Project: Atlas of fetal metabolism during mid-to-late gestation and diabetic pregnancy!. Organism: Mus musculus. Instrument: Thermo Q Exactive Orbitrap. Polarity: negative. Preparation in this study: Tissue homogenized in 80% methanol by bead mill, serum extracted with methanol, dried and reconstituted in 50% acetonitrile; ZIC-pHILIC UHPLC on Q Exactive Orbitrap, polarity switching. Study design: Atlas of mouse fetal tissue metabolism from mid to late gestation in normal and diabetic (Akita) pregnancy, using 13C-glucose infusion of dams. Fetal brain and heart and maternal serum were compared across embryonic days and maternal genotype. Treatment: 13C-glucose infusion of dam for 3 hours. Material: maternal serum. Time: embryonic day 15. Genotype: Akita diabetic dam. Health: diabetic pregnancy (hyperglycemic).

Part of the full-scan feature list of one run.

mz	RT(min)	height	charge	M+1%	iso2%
183.0299	0.72	8.2e4	-	-	-
185.0279	0.72	2.7e4	-	-	-
166.1108	0.72	2.2e4	-	-	-
165.9973	0.72	2.0e4	-	-	-
183.0273	0.95	9.2e4	-	-	-
182.9368	1.00	1.2e5	-	-	-
184.9336	1.00	3.7e4	-	-	-
166.0305	1.00	3.3e4	-	-	-
182.9300	1.06	3.9e4	-	-	-
232.9232	1.06	2.3e4	-	-	-
343.0617	1.06	2.1e4	-	-	-
134.9713	1.06	1.7e4	-	-	-
172.9563	1.17	1.7e5	-	-	-
182.9346	1.17	1.5e5	-	-	-
184.9310	1.17	3.7e4	-	-	-
184.9849	1.17	3.3e4	-	-	-
173.9559	1.17	2.1e4	-	-	-
184.9519	1.23	2.8e4	-	-	-
182.8964	1.29	1.3e5	-	-	-
166.0467	1.29	1.6e4	-	-	-
182.9367	1.34	1.2e5	-	-	-
182.9447	1.34	2.9e4	-	-	-
465.3018	1.44	5.5e5	-	-	-
485.5522	1.44	4.6e5	-	-	-
678.2933	1.44	4.0e5	-	-	-
857.5157	1.44	2.6e5	-	-	-
486.4019	1.49	5.6e5	-	-	-
762.5049	1.49	5.1e5	-	-	-
485.3493	1.49	4.8e5	-	-	-
335.1509	1.49	4.5e5	-	-	-
547.4221	1.49	4.4e5	-	-	-
77.5891	1.49	4.3e5	-	-	-
846.5817	1.49	4.2e5	1	51	-
485.1998	1.49	3.3e5	-	-	-
297.2786	1.49	3.0e5	-	-	-
136.8210	1.49	2.4e5	-	-	-
367.3563	1.49	2.3e5	-	-	-
121.5716	1.49	2.2e5	-	-	-
331.2630	1.54	4.5e5	-	-	-
91.2424	1.54	4.0e5	-	-	-
77.4765	1.54	3.4e5	-	-	-
501.2763	1.54	3.1e5	-	-	-
428.2052	1.54	2.5e5	-	-	-
70.8157	1.54	2.3e5	-	-	-
299.2578	1.58	4.9e5	-	-	-
547.1443	1.58	4.5e5	-	-	-
547.6219	1.58	2.8e5	-	-	-
325.3096	1.58	2.8e5	-	-	-
182.9905	1.58	1.6e5	-	-	-
323.2684	1.63	5.8e5	-	-	-
255.2881	1.63	5.6e5	-	-	-
281.1989	1.63	5.2e5	-	-	-
281.3702	1.63	4.8e5	-	-	-
293.1772	1.63	4.2e5	-	-	-
283.1328	1.63	4.0e5	-	-	-
239.0584	1.63	3.8e5	-	-	-
820.5618	1.63	3.8e5	-	-	-
486.5694	1.63	3.6e5	-	-	-
485.4279	1.63	3.5e5	-	-	-
780.5303	1.63	3.1e5	-	-	-
336.3257	1.63	3.0e5	-	-	-
295.2630	1.63	2.5e5	-	-	-
421.1533	1.63	2.5e5	-	-	-
235.1691	1.63	2.4e5	-	-	-
249.1485	1.63	2.3e5	-	-	-
70.3119	1.63	2.2e5	-	-	-
208.1327	1.67	5.7e5	-	-	-
280.3026	1.67	5.6e5	-	-	-
619.2856	1.67	5.2e5	-	-	-
290.2112	1.67	5.1e5	-	-	-
243.1954	1.67	4.5e5	-	-	-
182.1533	1.67	4.4e5	-	-	-
403.1871	1.67	4.0e5	-	-	-
321.2532	1.67	4.0e5	-	-	-
412.1745	1.67	4.0e5	-	-	-
782.5455	1.67	3.4e5	-	-	-
429.1536	1.67	3.4e5	-	-	-
270.2065	1.67	3.1e5	-	-	-
244.1362	1.67	3.1e5	-	-	-
239.1277	1.67	3.0e5	-	-	-
85.0278	1.67	2.8e5	-	-	-
253.1067	1.67	2.6e5	-	-	-
341.2424	1.72	5.4e5	-	-	-
332.2342	1.72	5.1e5	-	-	-
145.0489	1.72	5.0e5	-	-	-
306.2057	1.72	4.8e5	-	-	-
149.0226	1.72	4.4e5	-	-	-
251.1276	1.72	3.8e5	-	-	-
240.1591	1.72	3.5e5	-	-	-
233.1535	1.72	3.1e5	-	-	-
323.2322	1.72	3.0e5	-	-	-
313.2368	1.72	2.9e5	-	-	-
390.2482	1.72	2.6e5	-	-	-
251.1390	1.72	2.5e5	-	-	-
70.3166	1.72	2.3e5	-	-	-
135.0395	1.72	2.2e5	-	-	-
167.1059	1.76	4.3e5	-	-	-
324.2165	1.76	4.0e5	-	-	-
311.2213	1.76	3.5e5	-	-	-
151.0383	1.76	2.9e5	-	-	-
268.2276	1.76	2.9e5	-	-	-
329.1884	1.76	2.8e5	-	-	-
330.2632	1.76	2.3e5	-	-	-
196.1328	1.76	2.3e5	-	-	-
193.0856	1.76	2.2e5	-	-	-
273.1332	1.76	2.0e5	-	-	-
226.1797	1.76	2.0e5	-	-	-
139.1109	1.76	1.6e5	-	-	-
184.1326	1.81	6.0e5	-	-	-
227.2343	1.81	5.5e5	-	-	-
415.2613	1.81	5.4e5	-	-	-
155.0696	1.81	5.4e5	-	-	-
119.0484	1.81	5.3e5	-	-	-
433.1485	1.81	4.9e5	-	-	-
341.2788	1.81	4.5e5	-	-	-
182.1169	1.81	4.1e5	-	-	-
437.2644	1.81	3.8e5	-	-	-
198.1120	1.81	3.7e5	-	-	-
279.1224	1.81	3.4e5	-	-	-
433.2332	1.81	3.0e5	-	-	-
342.2269	1.81	2.8e5	-	-	-
358.1852	1.81	2.8e5	-	-	-
435.2494	1.81	2.6e5	-	-	-
340.2108	1.81	2.4e5	-	-	-
227.1630	1.85	5.6e5	-	-	-
363.2162	1.85	5.4e5	1	24	-
307.2109	1.85	4.8e5	-	-	-
554.3063	1.85	4.1e5	-	-	-
217.0161	1.85	4.0e5	-	-	-
159.1372	1.85	3.9e5	-	-	-
279.1804	1.85	3.3e5	-	-	-
185.1166	1.85	3.2e5	-	-	-
224.1277	1.85	3.0e5	-	-	-
349.2365	1.85	2.9e5	-	-	-
150.9466	1.85	2.7e5	-	-	-
281.1959	1.85	2.5e5	-	-	-
227.1275	1.85	2.3e5	-	-	-
407.2057	1.85	2.3e5	-	-	-
570.3390	1.85	2.2e5	-	-	-
225.1119	1.85	2.0e5	-	-	-
260.9883	1.85	1.8e5	-	-	-
431.2084	1.90	5.5e5	-	-	-
156.0260	1.90	5.5e5	-	-	-
285.2054	1.90	4.5e5	-	-	-
173.1166	1.90	4.1e5	-	-	-
357.2377	1.90	3.8e5	-	-	-
391.2833	1.90	3.4e5	-	-	-
198.1484	1.90	3.0e5	-	-	-
297.1691	1.90	1.6e5	-	-	-
182.9871	1.90	1.4e5	-	-	-
127.0747	1.94	6.0e5	-	-	-
184.0963	1.94	5.1e5	-	-	-
514.2814	1.94	4.7e5	-	-	-
405.2624	1.94	4.2e5	-	-	-
344.2422	1.94	3.9e5	-	-	-
145.1216	1.94	3.8e5	-	-	-
311.0757	1.94	3.8e5	-	-	-
281.1742	1.94	3.6e5	-	-	-
391.2108	1.94	3.4e5	-	-	-
164.9763	1.94	2.8e5	-	-	-
169.0853	1.94	2.1e5	-	-	-
227.0911	1.94	1.9e5	-	-	-
211.0961	1.94	1.9e5	-	-	-
201.1116	1.94	1.9e5	-	-	-
243.1223	1.94	1.6e5	-	-	-
213.0754	1.94	1.3e5	-	-	-
242.1385	1.99	5.8e5	-	-	-
283.1174	1.99	5.7e5	-	-	-
377.1948	1.99	5.7e5	-	-	-
113.0590	1.99	5.6e5	-	-	-
267.1588	1.99	5.4e5	-	-	-
214.1432	1.99	4.3e5	-	-	-
157.0851	1.99	4.2e5	-	-	-
216.1225	1.99	3.8e5	-	-	-
185.0803	1.99	3.8e5	-	-	-
230.1381	1.99	3.1e5	-	-	-
187.0958	1.99	2.6e5	-	-	-
213.1116	1.99	2.1e5	-	-	-
241.1430	1.99	2.0e5	-	-	-
215.0002	2.03	2.7e5	-	-	-
113.0227	2.03	1.5e5	-	-	-
182.9358	2.03	1.3e5	-	-	-
201.0752	2.08	8.9e4	-	-	-
144.0437	2.13	4.3e5	-	-	-
203.0004	2.13	2.2e5	-	-	-
137.0226	2.13	1.9e5	-	-	-
245.0377	2.13	1.7e5	-	-	-
171.0104	2.13	1.6e5	-	-	-
182.9702	2.13	8.5e4	-	-	-
156.0648	2.18	5.0e5	-	-	-
249.0867	2.18	3.6e5	-	-	-
165.0539	2.18	2.2e5	-	-	-
93.0325	2.18	2.0e5	-	-	-
173.9891	2.18	1.5e5	-	-	-
214.9865	2.18	9.8e4	-	-	-
144.1012	2.18	6.8e4	-	-	-
665.2981	2.22	4.1e5	1	39	-
103.0747	2.22	2.7e5	-	-	-
353.0082	2.22	2.4e5	-	-	-
91.0204	2.22	2.1e5	-	-	-
